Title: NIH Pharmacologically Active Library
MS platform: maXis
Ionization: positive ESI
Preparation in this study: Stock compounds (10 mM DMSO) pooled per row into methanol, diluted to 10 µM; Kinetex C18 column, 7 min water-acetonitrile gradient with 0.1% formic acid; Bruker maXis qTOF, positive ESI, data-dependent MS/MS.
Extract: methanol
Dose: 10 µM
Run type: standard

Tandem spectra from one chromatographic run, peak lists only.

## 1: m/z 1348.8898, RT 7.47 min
big peaks [over 50%]	685.4351
mid-size peaks [15 to 50%]	686.4378
small peaks [up to 15%]	687.4400	688.4451

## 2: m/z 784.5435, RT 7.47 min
big peaks [over 50%]	122.0968
mid-size peaks [15 to 50%]	123.0938	124.0892	495.2740	495.3160	551.3373	685.4356
small peaks [up to 15%]	49.0781	103.9186	106.0710	107.0746	122.0601	133.0875	219.1682	234.1785	255.1627	317.1938	370.0682	383.1395	384.2217	476.1440	496.0383	496.2555	552.3339	570.3948	607.3846	663.4382	664.4497

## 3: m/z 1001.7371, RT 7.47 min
big peaks [over 50%]	339.2864
mid-size peaks [15 to 50%]	340.2938	685.4328
small peaks [up to 15%]	130.9138	160.9215	222.1542	226.9409	259.9185	293.1662	296.0974	337.1046	338.2600	339.1004	341.2000	341.2401	341.2998	343.2508	360.7284	439.1931	495.2600	496.2682	551.3209	582.2776	607.3819	663.4510	686.4279	687.4996	971.2726

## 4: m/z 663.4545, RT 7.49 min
big peaks [over 50%]	439.2036	495.2657
mid-size peaks [15 to 50%]	327.0792	383.1401	440.2053	496.2694	551.3270	552.3312
small peaks [up to 15%]	119.0880	147.1162	251.0474	307.1080	308.1133	309.1105	328.0822	329.0826	363.1652	384.1422	385.1474	441.2083	497.2730	498.2710	553.3357	607.3885	608.3963	609.3967	661.4675

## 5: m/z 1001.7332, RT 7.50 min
big peaks [over 50%]	339.2881
mid-size peaks [15 to 50%]	340.2899	685.4250	686.4384
small peaks [up to 15%]	63.9083	135.0080	162.0293	249.0700	281.0568	319.6693	337.1068	338.0457	338.3410	341.2715	341.3222	439.2084	495.2584	511.3681	551.3314	606.0925	607.3896	608.3190	608.3798	663.4374	664.4603	681.8026	685.5286	1000.1409

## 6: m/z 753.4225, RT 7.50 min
big peaks [over 50%]	94.0631	685.4307	686.4327
mid-size peaks [15 to 50%]	125.1312	139.0689	247.0889	329.1435	332.9530	430.2430	431.9496	433.2370	444.8930	567.3427	607.3983	647.4273	685.2186	685.5087	685.8205	687.4148	687.4530	688.4278	691.9179	692.9116	720.9780	749.5267	749.5441	750.5004	750.5411

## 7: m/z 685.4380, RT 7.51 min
big peaks [over 50%]	685.4353
small peaks [up to 15%]	608.3924

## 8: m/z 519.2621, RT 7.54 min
big peaks [over 50%]	519.2603
small peaks [up to 15%]	93.0726	123.1179	133.1057	158.9633	251.0458	251.1317	251.1537	290.1752	293.9677	308.1216	327.1822	339.1994	345.8221	378.3690	388.8391	419.2432	420.2534	450.2489	461.1336	461.1764	461.3260	479.2589	485.7201	500.1873	503.2312	516.0777	516.3580

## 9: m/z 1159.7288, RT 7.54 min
big peaks [over 50%]	685.4355
mid-size peaks [15 to 50%]	497.2771	498.2789	686.4357
small peaks [up to 15%]	125.1268	165.1630	206.2011	227.2289	261.0010	439.2047	441.2193	494.4579	495.2628	495.3674	496.2717	498.4217	499.4041	499.5020	503.2901	503.4308	519.2747	520.2562	603.2344	663.4595	664.4478	682.3588	687.4407	688.4319

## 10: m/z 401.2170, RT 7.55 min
big peaks [over 50%]	191.1429	278.0745	280.0858	352.6818
mid-size peaks [15 to 50%]	101.0416	107.0440	120.0804	123.1201	147.1198	148.1200	152.1006	210.0362	213.1812	215.0451	230.0567	250.0566	273.0401	275.0730	297.1190	314.0364	325.1477	344.6607	345.1710	345.6759	346.6739	354.1827	387.0085	399.2724

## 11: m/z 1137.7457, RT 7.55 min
big peaks [over 50%]	479.2708	495.2639	496.2688	551.3249	607.3890	663.4538	664.4536	685.4354
mid-size peaks [15 to 50%]	363.1683	401.2433	439.2026	440.2051	480.2756	497.2699	552.3327	608.3970	686.4240
small peaks [up to 15%]	142.1772	251.0465	305.1035	383.1415	411.2808	438.9352	471.3611	553.3441	609.4009	660.6722	687.4424

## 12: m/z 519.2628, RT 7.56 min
big peaks [over 50%]	519.2604
mid-size peaks [15 to 50%]	479.2710
small peaks [up to 15%]	134.1099	154.8027	173.0931	175.0283	201.1622	244.1568	251.0531	251.1358	290.0938	297.8638	307.1068	338.7010	347.7567	363.1785	364.1613	366.9125	401.2074	420.2371	423.9990	479.3545	480.2728	481.2809	495.0327	516.3896	517.3262	517.3649

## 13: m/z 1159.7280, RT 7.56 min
big peaks [over 50%]	685.4321	686.4371
mid-size peaks [15 to 50%]	497.2776
small peaks [up to 15%]	123.1179	289.1488	329.1435	401.0168	428.3336	441.2130	449.4046	495.2587	495.3545	496.2757	497.3768	497.4292	498.2806	499.2821	501.3808	502.3751	519.2601	648.2994	665.4536	685.3155	685.5425	685.5828	686.2434	687.4413	704.4351

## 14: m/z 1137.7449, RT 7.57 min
big peaks [over 50%]	479.2671	495.2660	551.3295	685.4314
mid-size peaks [15 to 50%]	439.2000	480.2746	496.2741	552.3240	607.3889	608.3948	663.4530	664.4562	686.4372
small peaks [up to 15%]	286.2085	307.1054	363.1873	369.9763	385.1547	401.2274	440.2145	457.2868	458.2948	473.3596	475.3947	480.3161	480.8154	609.3923	665.4456

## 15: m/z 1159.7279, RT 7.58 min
big peaks [over 50%]	685.4333
mid-size peaks [15 to 50%]	497.2776	686.4379	687.4366
small peaks [up to 15%]	53.0106	226.9679	289.9175	310.1617	381.0838	385.1664	387.3648	441.2141	481.3698	482.3778	495.2642	496.4442	496.4831	497.3686	497.4204	498.2793	499.3334	499.4950	502.2859	503.5133	519.2596	645.9957	685.0075	685.3409

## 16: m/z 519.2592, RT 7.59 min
big peaks [over 50%]	519.2611
mid-size peaks [15 to 50%]	307.1203	479.2646
small peaks [up to 15%]	137.0950	226.0453	231.2154	252.0534	273.1289	313.1094	363.1723	385.2328	387.1846	398.0887	401.2280	402.2493	404.0756	423.9048	428.2307	431.4616	440.8637	451.0558	452.3375	458.2873	480.2886	481.2636	504.5097	517.3776	517.4485

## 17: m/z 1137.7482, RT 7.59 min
big peaks [over 50%]	495.2643	551.3267	607.3931	663.4503
mid-size peaks [15 to 50%]	439.1985	479.2682	480.2744	496.2665	552.3271	608.3936	664.4537	685.4307	686.4306
small peaks [up to 15%]	219.0798	224.1432	259.1682	307.1023	332.7387	363.1783	383.1276	440.2125	457.2825	473.2301	473.3838	475.2913	609.3828	665.4568	967.6227

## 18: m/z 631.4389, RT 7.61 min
big peaks [over 50%]	631.4355
small peaks [up to 15%]	135.0820	205.0937	233.0804	236.1655	242.7438	248.1286	251.0843	269.0981	298.3415	299.0673	307.2139	355.0768	411.3453	419.0465	435.2734	470.2517	472.3040	486.3300	494.4395	505.2834	515.2234	520.2819	527.3423	551.2082	570.3950	609.2471	629.4235

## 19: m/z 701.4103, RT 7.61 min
big peaks [over 50%]	151.1130	670.4689	698.9666	699.4579	699.4726	701.4178
mid-size peaks [15 to 50%]	173.1324	179.1041	193.1588	208.0917	209.0201	291.1728	319.9967	360.0332	383.1263	403.2878	495.2585	504.2996	565.2823	618.4512	648.3957	678.7813	682.4305	682.9515	683.4405	691.4297	693.4355	698.4104

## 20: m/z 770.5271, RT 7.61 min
big peaks [over 50%]	108.0803
mid-size peaks [15 to 50%]	78.0955	107.9664	109.0809	113.0693	164.9891	203.1402	219.1745	244.1412	363.1868	431.2674	438.2849	438.8017	441.9216	477.2565	486.1237	495.2674	519.2678	520.2320	521.2721	558.3712	604.2026	649.4147	665.3328	685.4389	686.4353	687.4708	701.4142

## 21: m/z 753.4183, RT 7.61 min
big peaks [over 50%]	685.4316	686.4338
mid-size peaks [15 to 50%]	94.0653
small peaks [up to 15%]	64.0229	95.0667	108.0844	175.9881	319.9891	327.0849	350.0543	389.7108	480.2308	528.1516	533.2363	607.4077	640.2318	649.4401	663.4631	679.7461	683.4457	687.4412	687.4998	691.4119	706.3778	710.5098	749.5007	751.0518	751.4875

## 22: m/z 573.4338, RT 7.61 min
big peaks [over 50%]	102.1268	242.0466	247.1952	254.1591	269.1046	270.1864	301.1049	347.1595	358.3660	389.2905	403.2198	429.2197	430.2760	442.2271	463.2387	465.2413	467.3558	478.1830	485.3341	489.1475	495.3914	533.3696	547.5369	569.3972	570.4472	571.4887
mid-size peaks [15 to 50%]	418.3664	493.1392

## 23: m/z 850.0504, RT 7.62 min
big peaks [over 50%]	185.1125	189.1407	190.1281	685.4262	686.4351	807.9999	809.0021
mid-size peaks [15 to 50%]	104.9784	105.8981	107.0481	129.0962	135.0589	149.0721	170.0560	186.1029	186.1298	187.0947	188.1055	227.9194	360.9061	368.9779	478.7185	518.3271	551.3110	597.9081	601.9933	685.4906	802.5553

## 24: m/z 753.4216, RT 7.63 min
big peaks [over 50%]	685.4299
mid-size peaks [15 to 50%]	686.4374	687.4321	751.4962
small peaks [up to 15%]	94.0644	94.0892	95.0745	193.1229	200.1192	212.0958	375.9147	439.1896	446.6790	496.2483	519.2900	523.9612	551.3392	591.3854	647.4183	664.3089	688.4576	691.4200	691.4608	692.3962	692.4450	692.8844	693.4042	720.3958

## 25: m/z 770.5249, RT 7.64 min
big peaks [over 50%]	108.0817
mid-size peaks [15 to 50%]	92.0540	109.0775	409.7727	685.4238	686.4448
small peaks [up to 15%]	93.0496	110.0778	219.1800	247.1045	283.1662	347.2226	413.4188	425.2746	438.2850	454.2826	495.2597	552.3470	566.3051	595.2394	607.3812	658.7706	664.4274	685.4922	706.5049	727.3570	750.8229	768.8392

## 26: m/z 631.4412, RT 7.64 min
big peaks [over 50%]	631.4415
mid-size peaks [15 to 50%]	177.0992	187.0724	215.0626	239.0555	242.1210	251.0890	269.1220	302.1661	325.1801	341.3582	477.3001	535.2928	575.3492	628.8962	629.3156	629.4504	629.8849
small peaks [up to 15%]	223.0927	233.0409	293.1221	300.0625	308.1426	376.3547	431.3708	572.4028	573.3984	628.4273

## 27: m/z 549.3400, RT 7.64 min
big peaks [over 50%]	161.0622	225.0812	298.3553
mid-size peaks [15 to 50%]	105.0682	109.0986	115.9702	133.0678	133.0885	137.0531	166.9506	174.9730	182.1776	184.0305	185.0796	207.0656	250.9803	265.0714	303.1495	321.9330	399.3208	433.2677	437.2231	438.2142	490.3352	507.3676	531.3997	547.3321	547.3834

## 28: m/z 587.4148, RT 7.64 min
big peaks [over 50%]	587.4111
mid-size peaks [15 to 50%]	583.8975
small peaks [up to 15%]	114.0917	158.9533	203.1488	208.9338	258.9185	311.9273	378.2336	380.2723	393.0380	409.3055	448.4643	497.3248	516.3264	519.2493	519.3745	520.2140	520.2519	521.2722	523.3782	530.4274	545.3736	549.4061	569.3735	585.3557	585.4182	585.8710

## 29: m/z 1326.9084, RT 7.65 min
big peaks [over 50%]	495.2656	551.3293	607.3906	663.4525
mid-size peaks [15 to 50%]	439.2018	496.2692	552.3324	608.3944	664.4555
small peaks [up to 15%]	307.1150	363.1653	383.1420	384.1482	440.2014	441.2215	461.9161	495.3491	497.2701	498.2808	550.1983	552.4883	553.3327	554.3418	579.4526	609.3951	610.3887	665.4635	666.4612

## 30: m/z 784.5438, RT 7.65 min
big peaks [over 50%]	122.0977
mid-size peaks [15 to 50%]	123.0935	124.0864	495.2594
small peaks [up to 15%]	52.9179	88.0091	105.8838	106.0629	107.0708	125.0889	135.1051	195.0250	308.8907	439.2142	440.2238	481.8023	496.2695	497.2776	551.3299	552.3293	603.5180	607.3984	608.4000	609.3701	614.1402	685.4138	685.4496	751.4939

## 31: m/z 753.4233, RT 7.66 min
big peaks [over 50%]	685.4307	686.4365
mid-size peaks [15 to 50%]	94.0680	495.2609	750.5045
small peaks [up to 15%]	145.1064	147.1176	184.1224	421.2251	422.0997	533.6042	552.1667	552.2008	608.3928	648.3300	671.4229	685.0911	685.3307	686.3107	687.4279	691.3961	691.9229	692.3964	704.3535	713.4680	720.3776	725.3884	750.5425

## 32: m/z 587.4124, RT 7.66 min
big peaks [over 50%]	587.4136
mid-size peaks [15 to 50%]	123.0804	130.1590	177.1147	182.1159	267.1331	348.0576	402.2614	519.2499	519.2884	541.4069	545.3672	585.3798
small peaks [up to 15%]	140.0493	375.2359	442.7003	460.1213	478.2877	487.3181	508.4739	515.4856	520.2231	521.1041	522.2542	527.0272	536.2557	542.4216	577.2509

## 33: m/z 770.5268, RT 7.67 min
big peaks [over 50%]	108.0807
mid-size peaks [15 to 50%]	92.0520	109.0791	197.9851	219.1814	226.9560	383.1392	439.2022	477.2436	495.2753	549.8447	641.0077	650.4348	671.3300	685.1276	685.4330	686.4431	687.4433	711.3743	726.3536	728.3689	767.0093	767.3114
small peaks [up to 15%]	47.9910	93.0611	438.7643	481.1473	674.4070

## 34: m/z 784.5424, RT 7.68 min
big peaks [over 50%]	122.0969
small peaks [up to 15%]	70.0192	96.0433	106.0668	107.0713	108.0698	112.0536	120.0782	123.0942	123.1206	124.0879	125.0956	137.0297	175.1520	308.1166	431.9826	439.2007	440.2073	456.7758	495.2603	496.2749	551.3239	552.3344	607.3949	608.3922	663.4385	677.4802	686.4667

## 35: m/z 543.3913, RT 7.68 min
big peaks [over 50%]	110.0611	128.0760	136.1179	147.1248	207.0622	218.1940	225.0768	256.2320	317.1831	349.1722
mid-size peaks [15 to 50%]	107.0852	109.1004	156.0632	185.1526	189.1660	290.2598	331.2591	359.7877	370.9378	375.1161	405.3767	432.6944	435.2484	449.0121	482.3920	497.3823	507.3029	515.3859

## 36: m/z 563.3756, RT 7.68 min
big peaks [over 50%]	563.3729
mid-size peaks [15 to 50%]	258.1407	355.8760	397.7313
small peaks [up to 15%]	146.0428	157.0818	158.9180	174.0711	194.1171	227.0398	306.9906	317.3391	336.1710	353.6718	363.2958	374.3051	392.2253	399.3962	409.2449	430.3089	452.2865	506.3396	519.2291	523.4053	526.2778	547.3271	561.4062	561.8048

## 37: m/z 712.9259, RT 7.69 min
big peaks [over 50%]	348.3545	552.1944	647.4200	691.9041
mid-size peaks [15 to 50%]	147.1127	148.1138	158.9632	175.1309	353.1704	463.6628	552.3347	588.7357	591.2060	591.3489	592.1161	592.3438	633.4511	648.4270	652.2935	663.3193	666.2900	677.9258	687.4738	692.9794	693.3934	699.4125	699.9231	709.4384

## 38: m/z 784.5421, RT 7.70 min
big peaks [over 50%]	122.0975
mid-size peaks [15 to 50%]	123.0981
small peaks [up to 15%]	70.0076	107.0762	119.0923	121.0923	124.0877	125.0926	125.1097	345.2005	439.2031	464.3960	495.2649	496.2590	496.3265	497.2625	522.4542	551.3302	552.3322	554.3668	580.6892	607.3856	608.3903	621.4318	663.4376	686.4295	686.4642	781.5045

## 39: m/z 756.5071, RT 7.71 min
big peaks [over 50%]	94.0654	685.4336	686.4349
mid-size peaks [15 to 50%]	95.0665	96.0434	175.1363	186.1262	253.1922	383.1419	457.2057	479.2499	495.2762	537.2791	593.3834	607.3915	647.4144	649.7242	663.0172	665.3282	685.0701	687.4487	691.8734	691.9118	693.8916	710.4090	752.9830
small peaks [up to 15%]	97.0799	592.3682

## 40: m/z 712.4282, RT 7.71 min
big peaks [over 50%]	591.3732	647.4149
mid-size peaks [15 to 50%]	266.1677	305.2252	306.1647	352.6844	367.1146	445.3506	455.0803	461.2917	499.3107	535.2927	536.2924	551.3110	591.2110	593.3665	642.4293	647.8079	648.4214	664.3195	687.4747	691.4271	692.9192	693.4146	695.4443	704.4008	708.9487	709.9581

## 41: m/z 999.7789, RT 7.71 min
big peaks [over 50%]	495.2612	607.3909	608.3887
mid-size peaks [15 to 50%]	341.2688	439.2172	440.2028	496.2675	497.2704	551.3267	663.4476	664.4657	685.4393
small peaks [up to 15%]	129.9841	160.8206	180.0803	184.8982	226.9559	266.1547	307.1215	319.9540	339.2575	439.1895	495.7193	552.3271	553.3378	619.3298	687.4371	998.1843

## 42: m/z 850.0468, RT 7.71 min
big peaks [over 50%]	685.4401	686.4415	807.9913
mid-size peaks [15 to 50%]	110.9146	167.0740	184.1142	184.1628	185.1131	186.1077	186.1281	187.0832	187.1240	187.1540	190.1265	190.1567	191.1520	192.1257	205.1564	318.1232	480.7543	491.0994	563.9650	612.2819	665.4331	667.3340	675.9496	687.4384	808.9965

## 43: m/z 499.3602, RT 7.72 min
big peaks [over 50%]	499.3585
mid-size peaks [15 to 50%]	109.0986	497.2718
small peaks [up to 15%]	124.9977	155.1100	168.8616	171.1140	173.0879	209.1266	217.1986	223.0987	234.0782	245.2372	259.1620	292.1518	360.0221	389.9113	402.2774	418.6516	424.3148	436.3788	441.2024	441.9636	442.2105	460.1385	481.4399	494.8336	496.4775

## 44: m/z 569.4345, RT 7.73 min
big peaks [over 50%]	157.1016	363.2661	364.2772	569.4370
mid-size peaks [15 to 50%]	130.0750	158.1013	163.1155	172.0891	187.1023	201.1256	203.1387	219.1759	220.1831	237.1273	249.1141	251.1335	284.2960	292.1824	307.1373	307.2071	308.2076	309.2175	345.0713	397.1642	450.0547	513.3710	515.1740	546.3735

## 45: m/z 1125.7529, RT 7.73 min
big peaks [over 50%]	463.3022
mid-size peaks [15 to 50%]	464.3053
small peaks [up to 15%]	120.9873	132.8544	223.2117	240.9240	265.0099	314.2340	360.3582	402.7446	433.1461	459.3357	459.3883	461.3752	463.3847	465.3194	466.1514	466.3068	466.3755	467.3213	467.3502	468.3893	497.2850	663.4457	664.4349	685.4310	686.4417	691.4247

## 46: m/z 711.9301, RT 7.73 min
big peaks [over 50%]	495.2834	647.4271	648.4289	687.4698
mid-size peaks [15 to 50%]	119.0902	147.1200	205.1166	221.0936	263.9289	347.1374	424.0935	425.2542	443.7856	535.2929	537.2848	553.1774	592.3599	647.2714	648.2678	649.4187	655.4595	665.2897	670.9537	673.4150	688.3087	691.9063	691.9482	704.3533

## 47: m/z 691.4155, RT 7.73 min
big peaks [over 50%]	687.4455	688.4416
mid-size peaks [15 to 50%]	689.4487
small peaks [up to 15%]	119.0880	183.1137	216.9259	233.0197	235.1055	306.8025	329.8372	344.3322	417.8172	422.0998	439.1939	441.4073	495.2533	495.2643	498.8885	539.3297	552.2837	569.4972	605.4069	608.3848	621.0698	633.0008	676.2845	684.7266	689.8989

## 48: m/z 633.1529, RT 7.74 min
big peaks [over 50%]	631.4366
mid-size peaks [15 to 50%]	150.0872	153.0422	162.9401	167.0561	185.1203	219.1742	223.0481	230.1394	284.9944	287.0127	293.1732	299.1672	300.0595	317.0664	355.0807	356.0828	361.0141	431.2427	438.4434	459.7885	493.8070	495.2676	517.4713	523.1006	580.8141	593.4589	631.3802

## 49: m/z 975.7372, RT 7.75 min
big peaks [over 50%]	316.2632
mid-size peaks [15 to 50%]	309.1347	313.2368	317.2662	675.4382	975.7382
small peaks [up to 15%]	145.9155	191.9272	257.1473	278.1482	288.3406	310.3162	311.2569	312.2779	314.2440	317.1443	317.2140	368.1679	544.3795	596.7214	602.3940	607.3871	656.3464	657.3615	685.4355	686.4255	731.5338	732.5676

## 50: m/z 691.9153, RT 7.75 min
big peaks [over 50%]	688.4473
mid-size peaks [15 to 50%]	250.2619	689.4521	689.5380
small peaks [up to 15%]	81.9535	215.1239	231.8848	239.1048	323.1948	428.2391	440.1829	495.2608	551.3392	621.4120	625.3029	631.6644	643.4641	645.4548	679.1030	685.5131	686.4410	687.4334	688.5389	688.7844	689.3381	689.9124	689.9300	690.4150

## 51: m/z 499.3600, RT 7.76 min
big peaks [over 50%]	499.3610
mid-size peaks [15 to 50%]	129.0668	133.1000	135.1121	146.0862	149.0916	184.8847	218.0089	237.2710	257.9522	261.7862	275.1226	277.8794	292.7882	330.1771	335.2632	357.2292	383.2316	398.2914	418.3340	422.3697	449.4427	457.2441	495.8701	496.3711	497.2664	497.3666
small peaks [up to 15%]	401.7626
